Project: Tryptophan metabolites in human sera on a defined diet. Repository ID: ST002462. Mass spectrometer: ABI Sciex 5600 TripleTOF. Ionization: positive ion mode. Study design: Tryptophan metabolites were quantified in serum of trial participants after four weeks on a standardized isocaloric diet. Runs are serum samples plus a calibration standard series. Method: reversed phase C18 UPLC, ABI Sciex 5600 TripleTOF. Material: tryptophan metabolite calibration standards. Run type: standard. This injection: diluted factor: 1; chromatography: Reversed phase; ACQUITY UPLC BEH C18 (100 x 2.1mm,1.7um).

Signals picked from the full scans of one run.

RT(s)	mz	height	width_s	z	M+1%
318	383.342	1.2e2	21	-	-
318	253.213	1.1e2	23	-	-
318	234.119	1.1e2	23	-	-
318	187.981	8.7e1	37	-	-
318	213.947	8.2e1	80	-	-
318	371.368	7.3e1	9	-	-
318	293.888	7.1e1	16	-	-
318	201.911	5.9e1	18	-	-
318	133.962	5.7e1	11	-	-
318	144.938	5.0e1	23	-	-
320	464.498	1.1e2	21	-	-
320	355.114	1.0e2	12	-	-
320	234.891	9.4e1	21	-	-
320	204.109	9.3e1	21	-	-
320	139.054	8.4e1	44	-	-
320	290.895	8.2e1	21	-	-
320	173.998	6.8e1	18	-	-
320	181.104	6.2e1	16	-	-
322	261.160	1.3e2	41	-	-
322	230.131	1.1e2	21	-	-
322	185.115	9.6e1	34	-	-
322	213.911	8.3e1	18	-	-
322	172.152	5.8e1	37	-	-
322	169.066	5.1e1	21	-	-
322	148.110	5.0e1	34	-	-
324	123.093	8.6e1	57	-	-
324	283.209	7.7e1	16	-	-
324	267.019	7.5e1	30	-	-
324	177.072	5.4e1	30	-	-
327	155.123	6.9e1	9	-	-
329	209.965	1.2e2	28	-	-
329	151.126	1.1e2	9	-	-
329	383.347	1.0e2	11	-	-
329	227.164	1.0e2	18	-	-
329	181.117	9.5e1	23	-	-
329	207.125	9.5e1	23	-	-
329	200.097	9.0e1	23	-	-
329	351.348	8.5e1	25	-	-
329	192.970	8.3e1	48	-	-
329	167.124	8.0e1	14	-	-
